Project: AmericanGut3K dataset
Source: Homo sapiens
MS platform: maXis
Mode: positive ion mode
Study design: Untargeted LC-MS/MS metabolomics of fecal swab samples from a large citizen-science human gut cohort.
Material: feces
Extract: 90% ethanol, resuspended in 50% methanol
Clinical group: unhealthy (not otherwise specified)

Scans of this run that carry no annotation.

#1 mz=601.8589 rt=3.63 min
strong (>30%): 89.0594 133.0852 177.1116 593.3456 601.8575
medium (5-30%): 131.0711 134.0887 144.0742 188.1030 199.1247 221.1379 254.1434 283.1779 298.1704 479.2441 590.8668 591.3702 593.8016 593.8466 594.3555 599.3776 599.8821

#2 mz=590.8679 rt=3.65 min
strong (>30%): 89.0596 133.0847 177.1111 221.1382
medium (5-30%): 124.0797 155.0947 166.0891 175.0971 178.1169 188.1035 199.1262 229.1656 232.1303 254.1462 265.1646 298.1750 560.3640 582.3473 582.8508 588.3339 589.3090 590.8658

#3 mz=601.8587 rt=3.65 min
strong (>30%): 89.0580 133.0869 221.1366 593.3436 601.8600
medium (5-30%): 117.0911 124.0795 144.0787 177.1121 199.1317 232.1292 254.1459 265.1608 276.1601 298.1761 309.1932 582.3433 590.8657 591.3611 591.8842 599.3798 599.8796

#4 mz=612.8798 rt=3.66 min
strong (>30%): 89.0594 133.0847 177.1135 221.1400 611.3268
medium (5-30%): 102.0664 117.0919 131.0726 134.0874 166.0902 188.1053 222.1388 232.1297 254.1419 265.1646 285.1614 317.7070 343.1674 468.2485 593.3248 610.8531 612.8812

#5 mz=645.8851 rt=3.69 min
strong (>30%): 89.0593 133.0849 634.9050 637.3771 643.4144 643.9081 645.8787
medium (5-30%): 124.0785 144.0753 177.0857 177.1116 188.1018 210.1164 221.1439 230.1589 254.1397 287.1453 320.6882 635.3960 637.8792 643.2784 643.9814

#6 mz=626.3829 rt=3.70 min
strong (>30%): 89.0602 133.0853 177.1136 623.0320
medium (5-30%): 87.0424 144.0789 155.0982 161.1154 175.0911 178.1168 199.1238 221.1380 243.1511 265.1654 309.1863 485.3122 615.3459 615.8682 622.0238 623.8614 624.0350 624.3752

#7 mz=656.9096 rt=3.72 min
strong (>30%): 89.0584 133.0841 177.1107 655.3582
medium (5-30%): 80.0548 87.0441 124.0811 144.0764 166.0974 199.1217 209.1389 210.1136 232.1282 243.1535 265.1568 276.1566 309.1905 318.2067 353.2259 361.7508 613.3474 656.9008

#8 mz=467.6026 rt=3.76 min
strong (>30%): 89.0602 133.0852 144.0730 166.0908 177.1134 188.1007 210.0309 210.1176 236.1255 298.1693
medium (5-30%): 124.0772 168.1077 186.1142 221.1181 266.1684 272.8247 279.8221 280.8232 323.8496 435.2263 439.9460 452.2443

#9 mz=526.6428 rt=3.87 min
strong (>30%): 89.0582 133.0842 177.1115
medium (5-30%): 80.0552 115.0739 124.0804 144.0782 146.0883 155.1016 166.0698 166.0934 175.0952 177.2218 178.1134 210.1140 215.1269 221.1375 243.1531 254.1417 265.1630 287.1710 309.6978

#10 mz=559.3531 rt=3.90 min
strong (>30%): 215.1270
medium (5-30%): 89.0592 133.0856 177.1149 216.1322 259.1533 303.1802 347.2077 523.3116 524.3173 541.3207 542.3279 555.9813 557.3134 557.6461 559.3488
weak (<5%): 101.0621 125.0959 166.0906 304.1858

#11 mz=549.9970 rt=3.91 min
strong (>30%): 89.0595 133.0852 155.1000 177.1120
medium (5-30%): 87.0426 102.0665 117.0881 124.0789 131.0690 134.0896 144.0753 146.0931 168.1071 188.1052 199.1249 210.1122 221.1379 243.1557 309.1961 397.2447 459.2809 547.2349

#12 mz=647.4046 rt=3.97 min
strong (>30%): 215.1283
medium (5-30%): 89.0581 133.0850 177.1101 197.1188 216.1322 259.1524 303.1816 611.3632 629.3715 630.3752 647.4052
weak (<5%): 87.0434 347.2039

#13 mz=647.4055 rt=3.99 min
strong (>30%): 215.1281
medium (5-30%): 89.0582 133.0839 177.1103 197.1217 216.1290 259.1490 303.1813 347.2055 611.3643 629.3698 630.3741 647.4019
weak (<5%): 102.0692 125.0945 127.1176 133.1051 217.1361 340.2277 391.2290 612.3715 645.2028

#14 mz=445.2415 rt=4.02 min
strong (>30%): 428.3120 445.2404
medium (5-30%): 143.1067 149.0971 173.1285 177.1145 193.0089 193.0820 208.0415 217.1584 253.1969 272.2024 285.1817 323.0227 350.9751 374.2178 394.6845 399.1232 399.7411 430.2810 430.3477 443.1850

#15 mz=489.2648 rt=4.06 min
strong (>30%): 489.2666
medium (5-30%): 87.0453 88.0466 89.0574 116.0754 146.0906 203.1142 221.1391 258.1756 421.1176 428.1971
weak (<5%): 80.0495 177.1014 192.1073 205.0732 208.0999 212.1286 228.0178 260.9245 330.0100 408.2335 471.2920

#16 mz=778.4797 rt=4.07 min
strong (>30%): 215.1276 778.4846
medium (5-30%): 133.0865 216.1299 241.1352 259.1547 303.1790 761.4438 762.4588
weak (<5%): 180.0497 285.1673 304.1857 320.1802 478.4603 494.1259 591.0662 600.2589 698.6302 715.2974 717.1420 743.4216 744.4611

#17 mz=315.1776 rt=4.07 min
strong (>30%): 315.1767
medium (5-30%): 134.0618 149.0589 156.1418 195.1203 224.0045 243.1468 277.9547 289.1516

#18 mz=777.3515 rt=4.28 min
strong (>30%): 777.3541
medium (5-30%): 229.1470 381.3439
weak (<5%): 83.0870 107.0857 189.1124 204.0907 269.0723 276.1859 284.1077 301.2348 305.9256 385.0648 485.2552 513.1146 540.1331 571.7277 611.0343 611.0651 652.7723 766.1674 774.9649

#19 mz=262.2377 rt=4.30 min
strong (>30%): 262.2393
medium (5-30%): 90.0492 122.0823 214.1749 214.2159 215.0267 215.2209 218.2118
weak (<5%): 83.0854 149.0564 164.9859 203.1285

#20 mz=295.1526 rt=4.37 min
strong (>30%): 95.0877 107.0477 153.1290 189.0945
medium (5-30%): 93.0620 101.0561 105.0415 108.0456 135.1449 147.0884 177.0085 177.1251 190.0968 235.1286 236.1362 237.9068 247.9838 248.0175 249.0510 251.2417 253.9427 269.9601

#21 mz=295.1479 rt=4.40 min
strong (>30%): 295.1506
medium (5-30%): 107.0480 189.0893 235.1302
weak (<5%): 81.0693 84.9585 95.0845 108.0535 135.1184 153.1261 156.1156 167.1042 168.1064 177.0537 180.0523 190.0923 236.1346 244.9731 271.0497 275.1984 276.1516 279.0630

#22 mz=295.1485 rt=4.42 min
strong (>30%): 295.1490
medium (5-30%): 95.0875 107.0484 135.1127 149.0589 174.9449 189.0822 235.1288 253.2128 285.1162 288.1649 293.1361
weak (<5%): 121.0676 131.0879 136.1202 153.1282 208.0923 215.0297 225.1676 237.1051 246.1252 261.1595

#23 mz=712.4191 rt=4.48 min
strong (>30%): 712.4138
medium (5-30%): 149.0234 169.1035 177.1021 193.0560 232.1343 291.2004 294.8994 303.9441 319.1916 337.2151 447.0925 477.1608 508.5265 595.3349 623.3570 626.9703 658.0490 694.0278 709.4786 710.8937
weak (<5%): 185.1264

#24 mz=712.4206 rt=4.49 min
strong (>30%): 712.4201
medium (5-30%): 89.0603 144.1055 171.1209 193.0481 211.1250 244.9586 264.1739 283.1735 296.1929 381.1786 591.2147 605.9791 615.0986 619.0358 628.2080 662.3289 685.3846 709.3043 709.3843 710.2003 710.2949

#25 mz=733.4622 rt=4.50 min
strong (>30%): 89.0595 143.1057
medium (5-30%): 111.0729 115.0743 133.0831 147.1181 177.0545 219.1242 270.9240 275.1860 293.9986 316.2056 397.0925 524.0174 596.3195 688.0715 690.4683 707.1932 712.1089 714.0889 731.3608 733.4576

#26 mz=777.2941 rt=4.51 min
strong (>30%): 777.2996
medium (5-30%): 89.0584 144.0786 144.1081 147.0428 229.1444 237.7364 325.1821 363.1563 373.0833 429.1102 489.2681 524.2174 563.3297 574.5913 591.5410 665.2378 690.6856 709.1389 745.9474 770.5811 774.4310

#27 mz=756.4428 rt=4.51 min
strong (>30%): 756.4418
medium (5-30%): 90.0639 133.0838 146.0784 193.0447 344.1096 419.1439 429.1121 430.1155 506.2991 523.0122 558.3480 591.3715 664.9748 680.7647 695.2990 709.0867 730.0414 732.9462 753.4512 753.9365 754.3739

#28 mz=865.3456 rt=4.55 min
strong (>30%): 865.3496
medium (5-30%): 131.0851 133.0842 145.1181 171.1422 217.1244 262.1028 386.0958 387.0971 412.0207 414.2973 429.1092 442.1088 473.1494 474.1640 564.2808 599.2715 616.2330 726.8770 783.0085 861.3823 862.3721

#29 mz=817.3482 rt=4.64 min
strong (>30%): 817.3430
medium (5-30%): 133.1003 137.1301 177.1061 180.0989 342.0501 345.1153 354.1493 374.9870 375.2150 389.2458 478.1634 481.1678 539.2502 552.0421 571.3156 715.4559 742.6884 783.3896 789.2991 804.0621 814.8115

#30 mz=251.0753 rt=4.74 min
strong (>30%): 149.0217 195.0101 222.0243 223.0454 251.0777
medium (5-30%): 167.0305 177.0512 184.9899 186.0087 202.9968 204.0179 208.0070 217.0097 218.0199 220.9540 223.0051 225.0442 231.0277 232.0467 237.0612 238.9640 246.0634

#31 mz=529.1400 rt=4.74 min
strong (>30%): 325.0602
medium (5-30%): 189.0250 207.0333 225.0444 243.0484 269.0299 307.0549 326.0621 343.0716 527.2448
weak (<5%): 181.0819 187.1441 210.8930 226.0495 249.8263 251.0136 270.0135 280.9824 308.0546 316.0627 406.1883 473.2140

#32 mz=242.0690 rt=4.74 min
strong (>30%): 195.0138 204.0174 223.0436
medium (5-30%): 99.1183 130.0100 177.0005 178.0197 186.0048 187.0202 188.0128 192.0401 195.1824 195.9575 196.0123 197.0079 208.0378 209.0278 218.0399 225.0488 231.0206 232.0500 237.0636

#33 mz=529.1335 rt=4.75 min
strong (>30%): 325.0586
medium (5-30%): 131.0837 243.0539 251.0244 269.0336 286.1161 287.0459 307.0498 326.0630 527.3027
weak (<5%): 98.0553 205.1591 225.0491 228.1395 244.0518 288.0565 294.2404 309.1548 419.0927 493.3186 495.3280 529.1367

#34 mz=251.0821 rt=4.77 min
strong (>30%): 149.0239 223.0439
medium (5-30%): 139.0169 139.0545 150.0250 153.9948 171.0461 171.1366 177.0526 186.0107 195.0124 202.9964 204.0183 209.0300 218.0154 218.0360 220.9515 222.0231 225.0451 231.0305 233.0278 238.9648

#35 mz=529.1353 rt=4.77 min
strong (>30%): 325.0606
medium (5-30%): 215.0305 225.0507 243.0553 245.0800 251.0238 269.0315 275.0911 287.0475 289.6843 295.0551 307.0494 320.7620 326.0575 512.3677 526.2368
weak (<5%): 133.0629 178.1917 207.0298 223.1021 237.1017 527.2516

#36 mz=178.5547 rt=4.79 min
strong (>30%): 149.0224 150.0262
medium (5-30%): 151.0274
weak (<5%): 119.0499 121.0292 167.0340

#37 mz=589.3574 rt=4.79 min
strong (>30%): 589.3532
medium (5-30%): 87.0405 89.0567 110.1062 129.0714 143.1096 149.0232 171.1192 181.0872 227.1412 245.0796 263.1059 266.1699 329.2402 330.8564 382.7732 385.0210 389.2198 543.2916 563.1901 565.2863 586.4214

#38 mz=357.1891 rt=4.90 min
strong (>30%): 357.1903
medium (5-30%): 245.0754 253.0683 355.2190
weak (<5%): 132.0908 149.0221 159.1121 179.1801 207.0293 223.9910 235.2122 238.9597 239.0594 281.1661 283.0813 320.2090 321.2324 329.1567 333.0401 337.1630 355.1522 355.2558

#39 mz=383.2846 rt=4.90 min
strong (>30%): 171.1376
medium (5-30%): 172.1408 365.2530

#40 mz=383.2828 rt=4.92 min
strong (>30%): 171.1378
medium (5-30%): 172.1413 365.2545

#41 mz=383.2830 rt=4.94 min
strong (>30%): 171.1374
medium (5-30%): 172.1413 365.2540
weak (<5%): 171.1082 366.2574

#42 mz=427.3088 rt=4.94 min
strong (>30%): 171.1375
medium (5-30%): 172.1418 409.2793
weak (<5%): 410.2825

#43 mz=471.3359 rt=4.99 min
strong (>30%): 171.1374
medium (5-30%): 172.1411 453.3046
weak (<5%): 89.0596 133.0847 454.3120

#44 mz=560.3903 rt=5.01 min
strong (>30%): 171.1378 558.3856
medium (5-30%): 133.0855 172.1409 541.3584
weak (<5%): 89.0591 542.3613

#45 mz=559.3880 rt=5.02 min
strong (>30%): 171.1378
medium (5-30%): 133.0853 172.1407 541.3586 542.3619 559.3887
weak (<5%): 89.0593

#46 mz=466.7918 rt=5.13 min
strong (>30%): 171.1366 245.0784
medium (5-30%): 89.0594 133.0801 172.1327 177.1116 241.8775 246.0840 347.1638 407.2039
weak (<5%): 209.0245 210.1142 211.1436 227.1428 240.1178 242.2092 243.1528 252.1634 263.0864 265.1937 391.1512 414.1766

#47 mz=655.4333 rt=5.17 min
strong (>30%): 325.2560 371.2581 389.2755
medium (5-30%): 98.9841 145.1004 147.1163 149.1311 161.1371 199.1467 213.1635 243.1401 307.2442 335.2352 343.1330 353.2509 357.1521 372.2636 390.2753 476.2353 652.3940 653.3943 655.4359

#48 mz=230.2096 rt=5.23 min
strong (>30%): 230.2119
medium (5-30%): 202.2150 203.2207 212.2009 213.2044
weak (<5%): 142.0957 148.0868 203.0905 211.8979 212.1422 212.2494

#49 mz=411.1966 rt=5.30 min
strong (>30%): 411.2012
medium (5-30%): 149.1336 291.1548 351.1783 409.2203
weak (<5%): 117.0745 119.0850 123.0965 133.1029 167.1052 171.0109 187.1474 199.1692 203.1768 273.1166 277.0046 290.1758 329.1872 332.2145 349.2133 352.1784 354.2073

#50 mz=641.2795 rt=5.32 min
strong (>30%): 639.2974 641.2826
medium (5-30%): 133.0821 157.1045 163.1113 185.1690 199.1502 257.1915 305.1700 316.2111 321.2399 331.1961 333.1755 345.2012 354.9062 399.2155 401.2005 459.2473 519.2532 579.2782 580.2837 581.2554

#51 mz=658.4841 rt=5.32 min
strong (>30%): 117.0900 175.1325
medium (5-30%): 115.0721 133.0844 176.1337 178.1114 185.1489 199.2028 233.1749 270.2249 270.8936 291.2087 335.1606 349.1749 354.7248 357.1470 367.1900 405.1541 417.2489 655.3622 655.4155 658.4818

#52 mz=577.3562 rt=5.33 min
strong (>30%): 577.3522
medium (5-30%): 101.0686 149.0186 207.7901 210.1152 297.1639 305.8091 323.1992 340.2630 353.1844 357.1571 480.4472 552.0536 574.3557 575.3738
weak (<5%): 98.9810 173.1358 298.2348 417.2366 431.1576 481.2694 574.4058

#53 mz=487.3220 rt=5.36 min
strong (>30%): 487.3223
medium (5-30%): 91.0522 105.0722 145.0992 159.1143 171.0120 221.1375 233.1954 246.2085 291.1949 321.2440 353.2342 413.2529 414.2657 419.1735 423.1724 424.2014 442.1888 444.1574 445.2339 460.2122 485.3129

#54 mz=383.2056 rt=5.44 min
strong (>30%): 383.2039
medium (5-30%): 81.0713 103.0753 119.0822 133.0840 143.0874 167.1058 168.0057 171.1346 174.9912 177.0891 185.1126 207.0982 231.1626 239.0946 249.9966 263.1593 313.1293 323.1827 324.1887 347.2321 381.2430

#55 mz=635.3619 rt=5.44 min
strong (>30%): 635.3627
medium (5-30%): 89.0588 130.0732 131.0873 293.1918 309.8284 325.2489 331.1942 332.1989 345.2147 349.7570 377.2295 504.3004 557.2859 633.3394 633.4101
weak (<5%): 227.2007 243.1673 327.1884 459.2298 577.9493 632.4248

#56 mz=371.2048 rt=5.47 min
strong (>30%): 371.2050
medium (5-30%): 346.2148
weak (<5%): 92.0531 115.0762 129.0351 137.1302 145.0293 151.0753 161.0608 177.0534 195.0472 222.0744 227.1343 245.9360 265.1910 285.1106 307.7245 310.2136 323.2479 329.1977 341.6515 369.1326

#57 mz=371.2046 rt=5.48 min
strong (>30%): 371.2042
medium (5-30%): 145.0290 161.0634 177.0562
weak (<5%): 86.1019 103.0507 133.0881 137.0622 146.0327 151.0277 161.0326 174.0653 175.0747 179.0712 245.0855 309.1433 327.2656 328.2103 335.9607 346.2166 369.1337 369.3975

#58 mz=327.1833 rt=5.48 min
strong (>30%): 91.0537 123.1175 137.0084 149.1312 163.0650 194.0916 199.0393 207.1811 217.0976 230.1414 231.0610 237.8698 265.1490 288.9687 311.1418 311.3179 325.1942

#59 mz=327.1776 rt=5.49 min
strong (>30%): 327.1822
medium (5-30%): 77.0043 85.1003 117.0681 171.0109 185.0320 231.0664 286.9713
weak (<5%): 91.0447 91.0569 117.0338 163.1467 173.1071 177.0608 203.0341 205.1608 207.1742 217.0548 265.1402 307.2331 309.1746 325.2589

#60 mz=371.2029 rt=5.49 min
strong (>30%): 371.2029
medium (5-30%): 120.1057 145.0344 162.1437 177.0541 181.8621 195.1793 212.1288 217.1052 358.0164
weak (<5%): 112.0829 136.0530 152.0770 178.0526 195.1134 253.0830 253.1731 285.1079 310.2703 328.2082 349.4049 360.0337

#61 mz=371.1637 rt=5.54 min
strong (>30%): 85.1012 107.0843 110.1038 117.0343 145.0246 152.0615 162.0631 177.0540 179.1438 185.1314 199.0764 199.1748 285.1098 314.8250 329.2086 337.2326 344.2993 346.2146 365.1517 369.1308 369.1811
medium (5-30%): 178.0589

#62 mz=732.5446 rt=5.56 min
strong (>30%): 732.5508
medium (5-30%): 101.0947 117.0910 119.0844 141.0736 163.1494 175.0717 191.0371 265.1580 285.2081 371.1710 380.6897 387.1285 389.1748 403.1530 405.1592 496.2740 639.3973 657.3302 663.4467 675.3088 729.4259

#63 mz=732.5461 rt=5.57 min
strong (>30%): 732.5522
medium (5-30%): 115.0541 117.0910 135.0045 139.0207 150.0448 175.1369 189.0170 233.1514 233.1776 256.1558 291.2174 313.2157 367.0682 559.3094 598.7614 618.3151 669.3259 714.0497 715.5162 729.3469 729.4173
